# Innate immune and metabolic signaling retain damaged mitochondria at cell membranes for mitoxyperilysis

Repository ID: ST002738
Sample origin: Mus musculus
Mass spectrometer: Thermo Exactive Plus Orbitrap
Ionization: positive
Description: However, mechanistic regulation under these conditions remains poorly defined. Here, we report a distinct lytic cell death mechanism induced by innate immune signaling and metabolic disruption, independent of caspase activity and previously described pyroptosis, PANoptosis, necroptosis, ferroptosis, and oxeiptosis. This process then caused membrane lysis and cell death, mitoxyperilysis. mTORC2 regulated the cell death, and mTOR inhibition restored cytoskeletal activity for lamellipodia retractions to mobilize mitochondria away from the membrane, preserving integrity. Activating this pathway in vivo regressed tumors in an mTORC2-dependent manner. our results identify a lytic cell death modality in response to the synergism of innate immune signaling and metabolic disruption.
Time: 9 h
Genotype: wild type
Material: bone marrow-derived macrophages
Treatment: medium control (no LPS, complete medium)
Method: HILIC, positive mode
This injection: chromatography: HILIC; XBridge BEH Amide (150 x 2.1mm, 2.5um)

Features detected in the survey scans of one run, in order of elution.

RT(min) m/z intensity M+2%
3.15 155.1540 2.8e5 -
3.15 105.9536 2.7e5 -
3.15 129.1020 2.6e5 -
3.15 350.1376 2.4e5 -
3.15 449.2424 2.0e5 -
3.19 109.0759 3.7e5 -
3.19 124.1238 3.7e5 -
3.19 307.0955 2.5e5 -
3.23 181.1696 2.3e5 -
3.27 151.0976 8.9e5 -
3.31 74.1131 9.1e5 -
3.31 118.1418 2.2e5 -
3.34 101.0344 1.9e6 -
3.34 84.0636 3.4e5 -
3.38 117.1102 1.7e6 -
3.38 74.1133 1.1e6 -
3.38 74.1029 4.6e5 -
3.38 74.0893 4.3e5 -
3.38 109.0759 2.9e5 -
3.38 129.1384 2.0e5 -
3.42 124.0505 1.0e6 -
3.42 103.0864 3.5e5 -
3.42 153.1133 3.3e5 -
3.49 712.2317 9.9e5 33
3.49 758.2182 4.4e5 -
3.53 564.1953 2.0e6 24
3.53 721.5041 4.9e5 -
3.53 793.5608 2.8e5 -
3.53 281.0501 2.6e5 -
3.53 355.0686 2.2e5 -
3.53 519.1382 2.0e5 -
3.53 255.1737 1.9e5 -
3.53 86.0366 1.9e5 -
3.57 680.4773 2.6e6 -
3.57 685.4326 1.6e6 -
3.57 775.5502 1.2e6 -
3.57 778.5497 9.1e5 -
3.57 82.0417 3.5e5 -
3.57 681.4169 2.9e5 -
3.57 150.0899 2.8e5 -
